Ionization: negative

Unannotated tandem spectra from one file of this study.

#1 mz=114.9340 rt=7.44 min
m/z (Th);Height
97.9313;17
99.9258;5
114.9340;100

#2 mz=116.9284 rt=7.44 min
m/z (Th);Height
99.9259;16
100.9259;1
116.9287;100

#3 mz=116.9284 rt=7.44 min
m/z (Th);Height
99.9258;16
100.9257;1
116.9285;100

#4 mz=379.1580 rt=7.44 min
m/z (Th);Height
113.9261;4
114.9340;5
115.9206;84
116.9284;100
117.9286;12
118.9267;3
299.2589;74
300.2622;15
325.2382;14
379.1580;36

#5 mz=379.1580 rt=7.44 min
m/z (Th);Height
99.9260;26
115.9209;14
116.9288;33
375.1281;1
379.1587;100

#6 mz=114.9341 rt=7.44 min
m/z (Th);Height
97.9314;17
99.9258;4
114.9341;100

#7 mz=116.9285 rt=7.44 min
m/z (Th);Height
99.9260;16
100.9262;1
116.9288;100

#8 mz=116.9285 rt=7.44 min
m/z (Th);Height
99.9258;16
100.9255;1
116.9285;100

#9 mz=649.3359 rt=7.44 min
m/z (Th);Height
115.9207;41
116.9284;46
297.2433;19
299.2589;13
339.2539;9
343.2852;12
369.3009;16
480.2731;13
579.3304;100
580.3337;33

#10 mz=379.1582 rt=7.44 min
m/z (Th);Height
99.9259;25
115.9209;14
116.9287;29
375.1273;2
379.1587;100

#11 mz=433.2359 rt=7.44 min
m/z (Th);Height
433.2356;100

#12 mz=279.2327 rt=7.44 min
m/z (Th);Height
279.2326;100

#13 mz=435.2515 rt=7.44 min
m/z (Th);Height
435.2513;100

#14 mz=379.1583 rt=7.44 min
m/z (Th);Height
99.9258;23
115.9208;14
116.9286;29
179.0384;4
375.1281;1
379.1588;100

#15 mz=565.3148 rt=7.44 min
m/z (Th);Height
561.3198;15
565.3148;100

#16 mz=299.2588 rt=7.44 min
m/z (Th);Height
59.0134;41
299.2591;100

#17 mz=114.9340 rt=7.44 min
m/z (Th);Height
113.9261;73
114.9340;100

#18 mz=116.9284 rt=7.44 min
m/z (Th);Height
113.9261;4
114.9340;5
116.9284;100

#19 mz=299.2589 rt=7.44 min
m/z (Th);Height
59.0135;100
299.2593;87

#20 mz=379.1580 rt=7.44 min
m/z (Th);Height
79.9572;4
99.9258;72
115.9209;38
116.9287;100
179.0386;4
379.1583;66

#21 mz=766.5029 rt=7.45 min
m/z (Th);Height
78.9590;6
116.9286;19
279.2329;100
766.5090;73

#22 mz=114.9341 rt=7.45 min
m/z (Th);Height
97.9315;24
99.9259;7
114.9342;100

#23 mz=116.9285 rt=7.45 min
m/z (Th);Height
99.9258;38
100.9258;2
116.9287;100

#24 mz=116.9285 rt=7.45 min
m/z (Th);Height
99.9259;27
100.9260;2
116.9287;100

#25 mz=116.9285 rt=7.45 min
m/z (Th);Height
99.9259;39
100.9262;2
116.9288;100

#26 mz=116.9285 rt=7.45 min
m/z (Th);Height
99.9258;26
100.9259;1
116.9286;100

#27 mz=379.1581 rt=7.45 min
m/z (Th);Height
79.9572;4
99.9258;73
115.9207;38
116.9286;100
179.0386;3
379.1585;74

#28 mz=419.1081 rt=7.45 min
m/z (Th);Height
209.3294;34
383.1320;100

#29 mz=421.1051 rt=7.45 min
m/z (Th);Height
279.2335;63
383.1320;40
385.1285;100
421.1055;49

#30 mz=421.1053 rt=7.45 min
m/z (Th);Height
279.2334;100
385.1296;90

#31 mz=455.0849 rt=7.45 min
m/z (Th);Height
383.1323;53
419.1082;100

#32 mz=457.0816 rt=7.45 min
m/z (Th);Height
421.1053;100

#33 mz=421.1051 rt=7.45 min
m/z (Th);Height
96.9599;100

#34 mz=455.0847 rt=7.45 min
m/z (Th);Height
455.2776;100

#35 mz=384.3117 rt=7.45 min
m/z (Th);Height
384.3118;100

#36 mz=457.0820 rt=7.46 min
m/z (Th);Height
385.1296;35
421.1061;100

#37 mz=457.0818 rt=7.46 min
m/z (Th);Height
116.9286;100

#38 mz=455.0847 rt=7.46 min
m/z (Th);Height
383.1318;55
419.1089;100

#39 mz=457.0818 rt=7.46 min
m/z (Th);Height
383.1316;22
385.1286;43
419.1081;28
421.1056;100
439.2881;21

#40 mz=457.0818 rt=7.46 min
m/z (Th);Height
457.2990;100

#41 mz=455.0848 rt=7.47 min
m/z (Th);Height
455.2736;100

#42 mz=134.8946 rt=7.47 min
m/z (Th);Height
99.9259;1
134.8947;100

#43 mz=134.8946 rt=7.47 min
m/z (Th);Height
99.9257;2
134.8945;100

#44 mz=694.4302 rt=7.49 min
m/z (Th);Height
694.4302;100

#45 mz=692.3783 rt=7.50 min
m/z (Th);Height
692.3782;100

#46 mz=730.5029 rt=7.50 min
m/z (Th);Height
730.5031;100

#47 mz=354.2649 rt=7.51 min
m/z (Th);Height
354.2650;100

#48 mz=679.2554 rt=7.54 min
m/z (Th);Height
78.9589;31
178.8844;6
179.8922;4
180.9001;6
196.8950;100
679.2567;15

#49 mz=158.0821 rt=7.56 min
m/z (Th);Height
114.0924;21
158.0824;100

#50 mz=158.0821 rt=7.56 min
m/z (Th);Height
114.0925;21
158.0824;100

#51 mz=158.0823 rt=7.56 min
m/z (Th);Height
114.0925;21
158.0825;100

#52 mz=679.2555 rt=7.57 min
m/z (Th);Height
78.9589;31
178.8844;6
179.8922;4
180.9001;5
196.8950;100
679.2568;15

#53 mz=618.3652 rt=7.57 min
m/z (Th);Height
72.9929;17
86.0247;3
98.0612;3
130.0511;5
618.3651;100

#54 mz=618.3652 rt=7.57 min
m/z (Th);Height
72.9929;19
78.9589;6
86.0246;4
130.0510;6
618.3650;100

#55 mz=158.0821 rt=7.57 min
m/z (Th);Height
99.9258;21
100.9336;14
112.9856;10
115.9207;100
116.9284;91
117.9286;11
134.8946;20
136.8915;6
144.9233;21
158.0821;7

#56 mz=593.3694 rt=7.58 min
m/z (Th);Height
151.1129;19
169.1236;18
279.2330;50
593.3701;100

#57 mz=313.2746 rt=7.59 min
m/z (Th);Height
267.2694;26
313.2750;100

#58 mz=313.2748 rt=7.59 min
m/z (Th);Height
267.2696;26
313.2752;100

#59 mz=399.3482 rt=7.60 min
m/z (Th);Height
353.3424;8
399.3484;100

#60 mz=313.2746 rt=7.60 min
m/z (Th);Height
267.2692;26
313.2748;100

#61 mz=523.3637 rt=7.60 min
m/z (Th);Height
523.3637;100

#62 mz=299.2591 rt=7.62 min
m/z (Th);Height
253.2537;27
299.2592;100

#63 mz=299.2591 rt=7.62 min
m/z (Th);Height
253.2540;25
299.2594;100

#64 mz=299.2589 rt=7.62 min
m/z (Th);Height
253.2537;29
299.2591;100

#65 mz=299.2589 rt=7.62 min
m/z (Th);Height
253.2535;27
299.2590;100

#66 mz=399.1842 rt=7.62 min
m/z (Th);Height
399.1841;100

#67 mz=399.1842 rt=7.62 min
m/z (Th);Height
115.9207;100
323.3318;5

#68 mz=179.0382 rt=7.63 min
m/z (Th);Height
79.9572;52
179.0385;100

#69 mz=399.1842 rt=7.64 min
m/z (Th);Height
115.9209;100

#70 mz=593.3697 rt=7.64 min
m/z (Th);Height
115.9207;11
116.9285;9
299.2589;9
355.3217;50
356.3250;12
381.2315;12
455.2469;10
579.3305;100
580.3337;32
581.3362;7

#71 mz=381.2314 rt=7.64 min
m/z (Th);Height
96.9601;13
381.2318;100

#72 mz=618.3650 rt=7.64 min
m/z (Th);Height
72.9929;19
86.0246;4
98.0611;4
130.0508;6
618.3651;100

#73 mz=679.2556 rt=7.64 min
m/z (Th);Height
78.9589;7
178.8846;25
179.8922;4
180.9002;5
196.8951;100
661.2465;4
679.2567;95

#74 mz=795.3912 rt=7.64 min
m/z (Th);Height
758.4976;100
759.5010;42
760.5049;14
771.3909;50
772.3937;27
773.3982;8
795.3912;41

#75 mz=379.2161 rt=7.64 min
m/z (Th);Height
379.2161;100

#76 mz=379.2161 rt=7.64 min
m/z (Th);Height
179.0386;100

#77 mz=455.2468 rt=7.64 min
m/z (Th);Height
99.9258;10
115.9207;20
116.9286;22
355.3219;4
437.2363;11
451.2162;3
455.2472;100

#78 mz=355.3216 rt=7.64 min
m/z (Th);Height
309.3164;2
355.3220;100

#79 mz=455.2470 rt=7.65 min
m/z (Th);Height
99.0087;1
99.9260;11
115.9209;21
116.9287;24
355.3221;3
407.2268;1
437.2365;11
451.2162;3
455.2473;100

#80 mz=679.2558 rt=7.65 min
m/z (Th);Height
78.9590;6
178.8846;14
179.8923;3
180.9003;5
196.8951;100
661.2445;3
679.2565;66

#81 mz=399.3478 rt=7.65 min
m/z (Th);Height
399.3477;100

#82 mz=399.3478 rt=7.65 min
m/z (Th);Height
351.3268;8
399.3480;100

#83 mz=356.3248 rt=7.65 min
m/z (Th);Height
355.3216;100
356.3249;25

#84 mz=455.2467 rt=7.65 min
m/z (Th);Height
355.3216;100
356.3249;25
357.3277;3
455.2467;17

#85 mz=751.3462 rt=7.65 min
m/z (Th);Height
78.9589;11
311.2231;9
605.4426;39
641.4196;100
643.4182;40
677.3957;33
679.3947;37

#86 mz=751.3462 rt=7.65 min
m/z (Th);Height
78.9588;100
196.8948;33
641.4190;85
643.4196;36
677.3938;42
679.3944;48

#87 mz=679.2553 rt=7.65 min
m/z (Th);Height
78.9589;8
178.8844;26
179.8923;3
180.9000;6
196.8949;100
661.2456;5
679.2559;89

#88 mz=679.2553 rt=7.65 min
m/z (Th);Height
78.9589;6
178.8844;15
179.8922;3
180.8999;5
196.8949;100
679.2557;68

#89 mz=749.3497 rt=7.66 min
m/z (Th);Height
152.9958;5
255.2336;6
311.2233;5
605.4423;18
641.4197;100
677.3962;96
713.3721;17

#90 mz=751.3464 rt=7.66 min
m/z (Th);Height
78.9589;58
605.4433;43
641.4195;100

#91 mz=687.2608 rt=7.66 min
m/z (Th);Height
78.9590;32
178.8844;8
179.8922;5
180.9001;6
196.8950;100
687.2614;10

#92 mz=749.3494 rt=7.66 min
m/z (Th);Height
355.3216;100
356.3249;25
357.3277;3
368.3165;3
455.2467;17
456.2491;6

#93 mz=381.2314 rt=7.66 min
m/z (Th);Height
96.9601;14
381.2319;100

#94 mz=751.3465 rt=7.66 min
m/z (Th);Height
78.9589;19
605.4431;25
641.4199;57
643.4178;22
677.3967;48
679.3941;51
713.3734;32
715.3707;100
751.3380;98

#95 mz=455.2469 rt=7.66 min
m/z (Th);Height
99.0089;4
99.9259;58
115.9208;71
116.9286;100
355.3218;7
437.2361;16
451.2161;3
455.2469;97

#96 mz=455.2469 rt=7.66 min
m/z (Th);Height
99.9260;55
115.9209;65
116.9287;93
437.2362;17
455.2470;100

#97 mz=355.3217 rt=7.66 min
m/z (Th);Height
309.3167;3
355.3221;100

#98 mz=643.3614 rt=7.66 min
m/z (Th);Height
643.3614;100

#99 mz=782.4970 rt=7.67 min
m/z (Th);Height
782.4968;100

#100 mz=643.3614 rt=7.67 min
m/z (Th);Height
643.3613;100

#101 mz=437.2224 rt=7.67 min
m/z (Th);Height
325.1840;6
351.1863;100
352.1896;21
353.1832;62
354.1868;13
355.1781;12
419.1081;14
421.1050;20
423.1018;9
437.2226;24

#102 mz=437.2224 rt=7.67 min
m/z (Th);Height
78.9589;62
99.9259;51
115.9207;60
152.9960;81
357.2569;100
401.2466;73

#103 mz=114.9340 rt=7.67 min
m/z (Th);Height
97.9314;16
99.9259;6
114.9342;100

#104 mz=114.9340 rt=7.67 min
m/z (Th);Height
97.9314;16
99.9259;7
114.9342;100

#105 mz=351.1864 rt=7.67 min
m/z (Th);Height
96.9602;100

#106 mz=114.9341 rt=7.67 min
m/z (Th);Height
97.9315;16
99.9260;4
114.9342;100

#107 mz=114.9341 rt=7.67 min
m/z (Th);Height
97.9314;17
99.9258;6
114.9341;100

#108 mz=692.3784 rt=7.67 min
m/z (Th);Height
643.3619;100
692.3784;54

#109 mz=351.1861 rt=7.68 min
m/z (Th);Height
96.9601;100

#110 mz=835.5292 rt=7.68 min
m/z (Th);Height
833.5186;100
835.5300;26

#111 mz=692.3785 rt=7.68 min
m/z (Th);Height
691.3829;2
692.3781;100

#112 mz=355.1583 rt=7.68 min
m/z (Th);Height
99.9255;12
116.9289;26
309.3163;28
355.1590;100

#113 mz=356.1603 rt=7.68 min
m/z (Th);Height
99.9258;6
100.9261;6
115.9207;5
116.9286;13
117.9286;9
310.3199;7
356.1608;100

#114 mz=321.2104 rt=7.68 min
m/z (Th);Height
96.9601;22
321.2107;100

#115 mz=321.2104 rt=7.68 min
m/z (Th);Height
96.9603;22
321.2105;100

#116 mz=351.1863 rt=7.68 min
m/z (Th);Height
325.1840;6
326.1873;1
339.1997;5
351.1863;100

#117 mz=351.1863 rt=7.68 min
m/z (Th);Height
96.9601;100

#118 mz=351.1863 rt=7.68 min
m/z (Th);Height
96.9601;100
